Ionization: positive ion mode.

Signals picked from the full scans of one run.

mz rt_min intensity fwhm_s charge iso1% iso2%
655.956 3.93 4.7e3 2 - - -
785.586 3.94 5.2e3 7 - - -
399.770 3.94 1.2e4 25 2 42 -
415.645 3.95 2.0e4 2 - - -
150.036 3.95 1.8e4 2 - - -
178.031 3.95 1.6e4 2 - - -
370.109 3.95 7.7e3 2 - - -
643.360 3.96 5.6e3 2 3 71 -
772.033 3.96 5.1e3 3 - - -
771.830 3.96 4.9e3 3 - - -
437.151 3.96 4.7e3 2 - - -
643.526 3.96 6.1e3 3 - - -
710.629 3.96 5.7e3 3 2 48 -
746.150 3.97 4.7e3 2 - - -
231.904 3.98 5.6e3 2 - - -
177.953 3.98 5.1e3 12 - - -
786.598 3.99 1.9e4 25 - - -
412.777 4.00 6.6e3 27 - - -
714.375 4.00 1.0e4 2 3 112 -
400.267 4.01 4.9e3 4 - - -
316.056 4.01 1.5e4 2 - - -
188.919 4.01 1.3e4 1 - - -
231.910 4.01 8.0e3 3 - - -
280.095 4.01 6.5e3 2 - - -
787.601 4.02 8.8e3 20 1 49 -
272.936 4.02 7.0e3 7 - - -
255.945 4.03 1.3e4 23 - - -
784.578 4.04 6.0e3 6 - - -
805.447 4.05 1.2e4 2 - - -
805.200 4.05 1.1e4 2 2 62 -
414.336 4.05 7.0e3 2 - - -
804.943 4.05 5.8e3 3 - - -
846.946 4.07 8.3e3 3 2 63 -
846.782 4.07 6.6e3 3 3 116 -
847.279 4.07 6.0e3 3 - - -
236.999 4.08 5.8e3 10 - - -
805.953 4.09 4.7e3 5 - - -
296.117 4.13 8.6e3 2 - - -
833.471 4.14 1.3e4 2 2 70 -
833.719 4.14 1.2e4 2 - - -
299.111 4.14 7.8e3 2 - - -
833.220 4.14 6.5e3 3 1 66 -
272.933 4.16 6.9e3 3 - - -
375.236 4.17 5.4e3 3 - - -
213.146 4.20 5.3e3 3 - - -
861.993 4.20 9.1e3 2 - - -
861.489 4.20 5.4e3 2 - - -
861.737 4.21 9.4e3 2 2 81 -
471.183 4.21 1.8e4 2 1 22 -
226.182 4.22 6.8e3 3 - - -
261.110 4.23 6.5e3 2 - - -
829.961 4.23 5.5e3 3 2 83 -
231.907 4.24 6.6e3 18 - - -
239.966 4.25 7.2e3 48 1 20 -
272.933 4.25 7.2e3 8 - - -
290.074 4.26 9.3e3 4 - - -
292.073 4.26 4.7e3 3 - - -
479.143 4.28 3.3e4 3 1 18 104
470.135 4.28 6.2e3 2 - - -
439.162 4.28 5.2e3 3 - - -
472.131 4.28 5.1e3 2 - - -
202.215 4.29 1.2e4 2 1 15 -
858.236 4.31 6.6e3 2 2 58 -
858.482 4.31 6.5e3 3 - - -
262.110 4.31 5.5e3 3 - - -
987.991 4.32 5.8e3 2 - - -
987.739 4.32 4.9e3 2 2 70 -
935.316 4.33 2.1e4 4 1 51 25
759.287 4.34 1.0e4 3 1 42 -
177.949 4.34 4.6e3 3 - - -
199.182 4.35 2.8e4 3 1 10 -
262.236 4.35 1.2e4 3 - - -
236.999 4.36 5.6e3 9 - - -
886.749 4.37 6.9e3 2 - - -
886.501 4.37 6.1e3 2 - - -
255.942 4.38 1.0e4 3 - - -
430.296 4.38 3.2e4 2 1 26 -
252.636 4.38 2.2e4 2 2 27 -
504.263 4.38 1.6e4 2 1 22 -
488.295 4.38 1.2e4 2 1 31 -
237.002 4.38 5.1e3 3 - - -
177.952 4.40 4.7e3 17 - - -
246.151 4.41 1.3e4 4 - - -
272.933 4.41 7.5e3 6 - - -
216.098 4.41 5.2e3 3 - - -
399.768 4.43 4.8e3 10 - - -
112.978 4.44 1.5e4 232 - - -
218.151 4.45 5.4e3 53 - - -
464.284 4.48 1.4e4 2 1 26 -
538.249 4.48 9.9e3 4 1 31 -
464.279 4.49 1.4e4 4 1 25 -
177.951 4.49 4.7e3 29 - - -
198.940 4.51 1.6e4 2 1 8 -
316.056 4.51 1.4e4 2 - - -
188.920 4.51 1.3e4 2 - - -
318.877 4.51 9.6e3 2 - - -
231.908 4.51 9.1e3 14 - - -
280.096 4.51 7.0e3 2 - - -
100.112 4.51 6.4e3 2 - - -
272.933 4.53 7.8e3 9 - - -
